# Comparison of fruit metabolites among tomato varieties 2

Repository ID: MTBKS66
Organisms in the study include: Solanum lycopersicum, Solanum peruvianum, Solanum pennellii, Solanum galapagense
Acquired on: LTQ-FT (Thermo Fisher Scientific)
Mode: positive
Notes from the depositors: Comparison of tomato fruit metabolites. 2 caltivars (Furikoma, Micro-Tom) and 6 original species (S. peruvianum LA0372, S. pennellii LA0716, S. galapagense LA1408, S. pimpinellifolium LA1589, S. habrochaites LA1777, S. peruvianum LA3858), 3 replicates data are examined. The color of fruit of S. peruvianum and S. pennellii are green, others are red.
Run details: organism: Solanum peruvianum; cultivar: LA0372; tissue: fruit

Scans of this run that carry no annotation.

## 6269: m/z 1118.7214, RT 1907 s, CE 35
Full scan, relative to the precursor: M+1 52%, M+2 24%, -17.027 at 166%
391.185 : 13; 486.077 : 33; 599.224 : 100; 643.327 : 19; 792.768 : 10; 924.467 : 42; 1100.465 : 71

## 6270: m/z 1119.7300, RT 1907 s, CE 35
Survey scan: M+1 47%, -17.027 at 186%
469.700 : 61; 682.332 : 13; 795.493 : 100; 957.588 : 41; 1061.630 : 61; 1090.835 : 32

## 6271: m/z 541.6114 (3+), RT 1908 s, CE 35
405.092 : 1; 456.166 : 2; 482.441 : 2; 491.626 : 15; 497.758 : 2; 498.583 : 2; 509.980 : 12; 525.227 : 1; 525.917 : 9; 582.537 : 2; 583.182 : 3; 626.280 : 1; 680.220 : 4; 680.913 : 2; 736.729 : 100; 737.421 : 24

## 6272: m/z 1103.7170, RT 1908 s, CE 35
339.759 : 3; 340.376 : 7; 485.688 : 14; 486.489 : 19; 487.386 : 7; 488.205 : 7; 505.142 : 4; 506.321 : 9; 535.550 : 3; 537.172 : 6; 598.473 : 4; 600.003 : 3; 607.190 : 12; 609.259 : 6; 647.373 : 16; 648.285 : 38; 649.297 : 26; 665.360 : 28; 666.229 : 100; 667.373 : 89; 713.667 : 6; 732.410 : 6; 746.744 : 7; 765.512 : 3; 835.189 : 10; 860.206 : 4; 872.861 : 3; 875.345 : 3; 892.056 : 4; 893.350 : 16; 971.245 : 4; 972.373 : 4; 1045.185 : 17; 1045.824 : 8; 1075.088 : 5; 1085.661 : 56

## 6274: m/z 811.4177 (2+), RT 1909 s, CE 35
308.155 : 1; 421.359 : 1; 538.351 : 1; 555.391 : 1; 611.734 : 1; 665.731 : 3; 666.348 : 8; 667.097 : 5; 671.603 : 2; 680.260 : 36; 680.953 : 10; 722.818 : 8; 723.439 : 3; 728.076 : 4; 736.928 : 100; 737.911 : 4; 788.403 : 18; 793.633 : 10; 794.400 : 2; 801.895 : 3; 802.504 : 2; 994.523 : 2; 995.488 : 2; 1065.627 : 3; 1066.545 : 6; 1067.505 : 2; 1164.490 : 5; 1165.472 : 14; 1166.494 : 4; 1221.574 : 2; 1222.571 : 7; 1223.664 : 2; 1359.733 : 2

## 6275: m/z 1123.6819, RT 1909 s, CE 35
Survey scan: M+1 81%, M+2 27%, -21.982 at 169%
863.572 : 2; 864.518 : 2; 898.450 : 1; 899.446 : 3; 949.571 : 2; 994.453 : 4; 995.103 : 2; 995.705 : 7; 1037.683 : 2; 1038.637 : 4; 1062.662 : 2; 1065.719 : 60; 1066.624 : 100; 1067.657 : 5; 1095.619 : 2; 1096.649 : 4; 1105.831 : 15; 1106.683 : 23; 1107.711 : 1

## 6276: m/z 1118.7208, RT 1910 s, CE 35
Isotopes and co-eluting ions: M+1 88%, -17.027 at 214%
317.206 : 11; 610.407 : 32; 645.249 : 20; 646.248 : 27; 666.512 : 36; 762.020 : 15; 774.496 : 25; 937.510 : 12; 969.867 : 16; 971.483 : 12; 1034.731 : 100

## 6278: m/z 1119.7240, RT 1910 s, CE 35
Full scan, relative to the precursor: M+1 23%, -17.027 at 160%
451.032 : 50; 761.526 : 18; 798.400 : 24; 843.421 : 36; 858.622 : 32; 957.977 : 77; 1021.244 : 23; 1104.424 : 100

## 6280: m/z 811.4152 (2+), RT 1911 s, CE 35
308.252 : 2; 422.230 : 2; 439.106 : 2; 538.384 : 1; 539.351 : 1; 555.164 : 1; 626.352 : 2; 666.402 : 16; 679.970 : 24; 680.634 : 56; 682.576 : 2; 722.789 : 14; 723.588 : 7; 727.784 : 3; 728.594 : 5; 736.765 : 100; 737.498 : 35; 780.212 : 2; 788.506 : 26; 789.528 : 2; 793.711 : 12; 794.463 : 3; 802.198 : 3; 994.401 : 3; 995.467 : 5; 1065.427 : 4; 1066.408 : 8; 1067.413 : 2; 1163.895 : 2; 1164.517 : 7; 1165.548 : 22; 1166.524 : 9; 1221.500 : 3; 1222.490 : 10; 1223.622 : 2; 1359.707 : 2

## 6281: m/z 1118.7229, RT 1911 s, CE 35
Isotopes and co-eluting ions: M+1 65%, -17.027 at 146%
758.797 : 12; 877.549 : 14; 993.861 : 100; 997.340 : 14; 1022.774 : 13; 1086.426 : 45

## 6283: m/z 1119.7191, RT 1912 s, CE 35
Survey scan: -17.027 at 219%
618.010 : 17; 648.225 : 29; 664.803 : 9; 680.948 : 25; 820.456 : 100; 828.520 : 67; 836.269 : 17; 990.349 : 21; 1023.498 : 26; 1073.698 : 35; 1075.626 : 7; 1092.768 : 20

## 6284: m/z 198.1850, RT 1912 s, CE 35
67.070 : 15; 69.076 : 42; 77.069 : 4; 79.070 : 23; 81.048 : 30; 83.042 : 100; 84.092 : 4; 93.030 : 43; 97.077 : 93; 100.050 : 35; 107.033 : 62; 110.141 : 6; 111.130 : 35; 112.126 : 3; 114.136 : 40; 116.030 : 1; 121.111 : 51; 123.161 : 5; 124.126 : 7; 125.123 : 18; 128.172 : 25; 135.147 : 16; 142.038 : 7; 152.161 : 3; 161.091 : 1; 163.091 : 10; 181.189 : 4; 189.045 : 4

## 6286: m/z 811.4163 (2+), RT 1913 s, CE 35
308.303 : 2; 407.222 : 1; 439.284 : 1; 456.203 : 3; 538.252 : 2; 626.356 : 2; 666.366 : 17; 671.322 : 2; 679.872 : 11; 680.515 : 56; 681.445 : 6; 722.938 : 15; 728.118 : 7; 729.051 : 1; 736.720 : 100; 737.449 : 44; 780.454 : 2; 788.454 : 23; 789.474 : 1; 793.668 : 9; 794.378 : 2; 801.781 : 5; 802.517 : 2; 994.461 : 2; 995.477 : 4; 996.421 : 1; 1038.500 : 1; 1065.411 : 5; 1066.383 : 8; 1067.429 : 2; 1164.442 : 12; 1165.506 : 21; 1166.479 : 9; 1221.498 : 3; 1222.485 : 11; 1223.532 : 3

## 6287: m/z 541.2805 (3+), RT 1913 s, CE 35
404.697 : 1; 456.224 : 2; 482.191 : 1; 491.387 : 12; 497.969 : 2; 509.699 : 7; 525.043 : 1; 525.735 : 6; 582.797 : 2; 626.287 : 1; 680.079 : 5; 736.533 : 100; 737.482 : 2; 808.348 : 2

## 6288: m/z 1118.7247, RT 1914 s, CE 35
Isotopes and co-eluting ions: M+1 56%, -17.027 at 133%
392.058 : 32; 501.451 : 31; 793.924 : 27; 904.571 : 50; 1047.909 : 25; 1082.457 : 100; 1100.605 : 47; 1101.354 : 13

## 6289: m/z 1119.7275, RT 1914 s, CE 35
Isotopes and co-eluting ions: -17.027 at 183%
407.194 : 26; 540.955 : 100; 551.216 : 36; 857.345 : 13; 893.461 : 88; 1101.771 : 15

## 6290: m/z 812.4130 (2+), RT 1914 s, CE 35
290.224 : 2; 308.238 : 2; 458.098 : 1; 666.210 : 5; 667.110 : 14; 672.455 : 3; 680.477 : 32; 681.377 : 39; 682.524 : 2; 683.452 : 1; 723.161 : 8; 723.946 : 10; 729.232 : 4; 737.034 : 52; 738.003 : 100; 781.634 : 2; 789.414 : 26; 794.339 : 6; 795.106 : 7; 803.153 : 6; 995.501 : 3; 996.546 : 2; 997.472 : 2; 1065.696 : 2; 1066.568 : 4; 1067.519 : 3; 1068.384 : 6; 1137.749 : 2; 1164.450 : 3; 1165.454 : 10; 1166.522 : 12; 1167.463 : 10; 1168.606 : 3; 1222.531 : 4; 1223.503 : 4; 1224.613 : 5

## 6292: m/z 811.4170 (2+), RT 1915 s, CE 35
251.119 : 1; 308.266 : 2; 421.336 : 1; 438.911 : 2; 626.311 : 3; 658.330 : 1; 665.749 : 3; 666.526 : 15; 671.694 : 2; 680.219 : 50; 681.012 : 12; 682.131 : 1; 722.929 : 15; 728.195 : 10; 736.755 : 100; 737.489 : 38; 764.382 : 1; 788.536 : 19; 789.501 : 2; 793.258 : 3; 793.955 : 8; 802.202 : 3; 994.463 : 2; 995.403 : 4; 1065.359 : 4; 1066.485 : 6; 1067.557 : 2; 1137.690 : 1; 1164.432 : 7; 1165.492 : 21; 1166.555 : 7; 1167.488 : 1; 1221.540 : 3; 1222.516 : 8; 1223.598 : 3; 1359.875 : 2

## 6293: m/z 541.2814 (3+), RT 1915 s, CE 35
482.102 : 2; 491.412 : 12; 497.994 : 3; 509.664 : 8; 525.652 : 5; 529.311 : 1; 582.971 : 2; 626.310 : 2; 680.079 : 5; 736.510 : 100; 737.417 : 3

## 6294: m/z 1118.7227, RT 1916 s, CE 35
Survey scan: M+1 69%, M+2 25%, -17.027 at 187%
349.147 : 20; 438.345 : 30; 486.213 : 21; 487.514 : 14; 515.306 : 39; 607.632 : 6; 683.360 : 9; 722.455 : 16; 794.986 : 41; 815.018 : 100; 926.540 : 13; 956.202 : 13; 1028.464 : 73; 1058.700 : 18; 1100.597 : 47

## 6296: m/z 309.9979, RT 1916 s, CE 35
175.013 : 3; 177.052 : 5; 180.113 : 3; 182.208 : 1; 202.033 : 9; 204.037 : 18; 208.058 : 6; 209.158 : 7; 210.078 : 4; 211.105 : 2; 225.033 : 2; 240.008 : 4; 242.168 : 2; 244.106 : 27; 245.135 : 4; 246.051 : 53; 247.033 : 8; 267.997 : 47; 282.015 : 100; 292.227 : 2

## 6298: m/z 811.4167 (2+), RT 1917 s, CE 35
308.185 : 2; 421.268 : 1; 439.416 : 2; 456.253 : 2; 538.320 : 2; 666.197 : 16; 666.841 : 5; 671.505 : 2; 680.230 : 50; 680.989 : 19; 723.113 : 16; 728.016 : 6; 728.944 : 2; 736.459 : 28; 737.112 : 100; 779.837 : 1; 780.502 : 1; 788.522 : 26; 789.473 : 2; 793.617 : 12; 794.477 : 3; 796.284 : 1; 802.061 : 4; 994.401 : 2; 995.418 : 3; 1065.521 : 4; 1066.469 : 9; 1067.480 : 3; 1137.518 : 1; 1164.558 : 10; 1165.513 : 17; 1166.613 : 7; 1221.539 : 4; 1222.560 : 7; 1223.481 : 3; 1359.580 : 2

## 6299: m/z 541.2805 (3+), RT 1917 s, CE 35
404.854 : 1; 482.169 : 2; 491.356 : 11; 497.850 : 4; 509.768 : 9; 525.747 : 5; 582.783 : 2; 626.338 : 2; 680.089 : 6; 736.558 : 100; 737.376 : 5

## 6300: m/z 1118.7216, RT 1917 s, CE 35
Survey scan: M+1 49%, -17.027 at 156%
372.887 : 49; 422.003 : 68; 486.306 : 14; 610.483 : 79; 633.304 : 68; 647.172 : 43; 794.263 : 19; 956.250 : 87; 1030.502 : 100; 1059.972 : 95; 1091.284 : 31

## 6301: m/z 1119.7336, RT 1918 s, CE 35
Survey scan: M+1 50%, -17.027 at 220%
349.057 : 100; 665.115 : 52; 817.250 : 99; 1024.745 : 76; 1059.427 : 25

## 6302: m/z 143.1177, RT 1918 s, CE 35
71.098 : 7; 71.960 : 1; 97.132 : 11; 99.024 : 3; 101.109 : 4; 101.988 : 20; 107.075 : 6; 115.093 : 5; 124.991 : 100; 126.130 : 1

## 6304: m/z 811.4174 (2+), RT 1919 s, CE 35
308.257 : 2; 439.343 : 1; 440.227 : 1; 456.174 : 1; 538.265 : 1; 626.717 : 1; 657.963 : 2; 666.456 : 17; 671.699 : 2; 680.364 : 61; 681.524 : 3; 722.803 : 13; 723.492 : 5; 728.028 : 4; 728.853 : 1; 736.759 : 100; 737.518 : 30; 788.334 : 16; 789.159 : 9; 793.739 : 12; 794.557 : 3; 802.079 : 3; 994.580 : 3; 995.546 : 6; 996.452 : 2; 1065.373 : 4; 1066.444 : 8; 1067.629 : 1; 1137.557 : 1; 1164.522 : 9; 1165.538 : 17; 1166.602 : 5; 1221.456 : 4; 1222.510 : 8; 1223.446 : 4; 1359.536 : 2

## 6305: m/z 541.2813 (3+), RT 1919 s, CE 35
481.945 : 1; 491.360 : 11; 497.820 : 4; 509.738 : 8; 525.713 : 5; 582.896 : 2; 680.043 : 4; 736.509 : 100; 737.384 : 3

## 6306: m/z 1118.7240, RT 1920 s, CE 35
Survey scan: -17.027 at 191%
666.365 : 23; 681.950 : 25; 956.312 : 79; 1058.489 : 89; 1059.989 : 100; 1062.656 : 51; 1082.339 : 49; 1100.311 : 71

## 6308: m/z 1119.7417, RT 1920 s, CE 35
601.385 : 100; 625.160 : 49; 627.476 : 21; 1059.814 : 20; 1087.139 : 27; 1101.068 : 60

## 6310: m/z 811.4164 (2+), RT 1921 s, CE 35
308.233 : 3; 407.394 : 1; 456.167 : 1; 538.135 : 3; 555.395 : 2; 611.467 : 1; 626.393 : 1; 627.430 : 1; 666.368 : 19; 667.369 : 1; 671.592 : 1; 680.239 : 51; 680.955 : 14; 682.073 : 1; 722.731 : 13; 723.499 : 5; 728.148 : 3; 736.800 : 100; 737.542 : 25; 780.382 : 2; 788.491 : 20; 793.613 : 8; 794.388 : 2; 801.855 : 2; 802.655 : 2; 994.595 : 3; 995.512 : 4; 1065.503 : 3; 1066.514 : 7; 1164.602 : 8; 1165.606 : 15; 1166.584 : 5; 1221.493 : 3; 1222.485 : 7; 1223.507 : 3; 1359.613 : 1

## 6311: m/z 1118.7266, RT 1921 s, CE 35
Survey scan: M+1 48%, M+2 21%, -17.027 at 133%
489.591 : 40; 653.158 : 84; 661.503 : 26; 681.455 : 45; 756.226 : 49; 763.402 : 40; 765.408 : 100; 778.019 : 26; 795.674 : 46; 909.634 : 23; 938.175 : 47; 1041.433 : 61; 1100.021 : 77

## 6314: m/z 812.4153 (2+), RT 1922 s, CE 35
308.174 : 2; 438.105 : 2; 439.208 : 2; 666.610 : 10; 667.504 : 10; 672.134 : 2; 680.578 : 34; 681.471 : 48; 692.406 : 2; 723.155 : 6; 724.136 : 13; 728.062 : 3; 729.116 : 6; 736.929 : 42; 737.757 : 100; 738.397 : 21; 789.367 : 29; 790.338 : 3; 794.660 : 13; 795.399 : 2; 803.190 : 4; 996.332 : 3; 997.459 : 2; 1065.527 : 2; 1066.526 : 5; 1067.478 : 6; 1068.528 : 5; 1139.530 : 2; 1164.473 : 4; 1165.481 : 11; 1166.459 : 12; 1167.504 : 11; 1168.654 : 2; 1222.596 : 3; 1223.458 : 6; 1224.401 : 7

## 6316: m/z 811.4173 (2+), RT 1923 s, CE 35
308.264 : 3; 439.315 : 1; 456.252 : 2; 457.212 : 1; 555.304 : 2; 627.328 : 2; 666.257 : 17; 667.020 : 6; 679.904 : 22; 680.538 : 50; 681.592 : 2; 723.005 : 21; 724.029 : 1; 728.208 : 7; 736.740 : 100; 737.475 : 36; 780.325 : 1; 788.313 : 17; 789.080 : 8; 793.657 : 10; 794.356 : 4; 802.152 : 3; 994.316 : 3; 995.420 : 4; 1038.188 : 1; 1065.431 : 6; 1066.466 : 9; 1067.536 : 2; 1137.653 : 2; 1164.564 : 12; 1165.525 : 24; 1166.554 : 6; 1221.392 : 4; 1222.503 : 9; 1223.485 : 3; 1359.437 : 3

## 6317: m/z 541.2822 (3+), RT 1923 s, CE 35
456.208 : 2; 482.064 : 1; 491.374 : 14; 497.656 : 3; 498.399 : 1; 509.752 : 8; 525.505 : 6; 526.314 : 1; 582.639 : 2; 626.204 : 2; 680.094 : 5; 736.600 : 100; 808.308 : 1

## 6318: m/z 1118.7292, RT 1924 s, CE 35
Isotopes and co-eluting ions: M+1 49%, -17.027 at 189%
403.260 : 40; 475.804 : 14; 484.931 : 22; 535.469 : 98; 634.601 : 40; 664.098 : 63; 665.980 : 63; 697.227 : 34; 758.487 : 54; 816.974 : 100; 873.735 : 46; 986.323 : 48; 1058.633 : 27; 1060.892 : 57; 1073.970 : 28; 1086.161 : 16; 1100.798 : 25

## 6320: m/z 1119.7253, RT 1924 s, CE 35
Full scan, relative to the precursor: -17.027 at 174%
375.364 : 22; 431.211 : 27; 873.169 : 100; 891.737 : 19; 903.583 : 42; 948.297 : 58; 957.300 : 32; 1047.228 : 27

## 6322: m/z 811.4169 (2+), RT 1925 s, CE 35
308.285 : 1; 456.260 : 1; 533.528 : 1; 538.252 : 1; 555.221 : 1; 666.174 : 11; 666.969 : 5; 680.393 : 69; 681.411 : 4; 688.609 : 1; 722.981 : 16; 727.372 : 2; 728.226 : 7; 736.810 : 100; 737.464 : 33; 780.100 : 1; 781.057 : 1; 788.485 : 21; 789.431 : 2; 793.245 : 6; 794.027 : 9; 794.876 : 2; 801.769 : 2; 802.459 : 2; 994.490 : 3; 995.571 : 2; 1065.376 : 4; 1066.463 : 8; 1067.504 : 2; 1137.667 : 1; 1164.471 : 9; 1165.496 : 16; 1166.443 : 6; 1221.471 : 3; 1222.557 : 8; 1223.603 : 2

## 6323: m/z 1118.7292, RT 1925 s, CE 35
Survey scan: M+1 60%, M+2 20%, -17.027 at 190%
486.053 : 22; 666.288 : 100; 682.850 : 33; 687.458 : 90; 762.406 : 25; 980.208 : 25; 984.174 : 45; 1004.219 : 64; 1084.272 : 62; 1100.581 : 48

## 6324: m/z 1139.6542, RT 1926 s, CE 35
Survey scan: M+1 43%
914.566 : 1; 1010.476 : 4; 1053.498 : 2; 1081.591 : 100; 1082.600 : 4; 1111.582 : 3; 1121.546 : 40; 1122.578 : 2
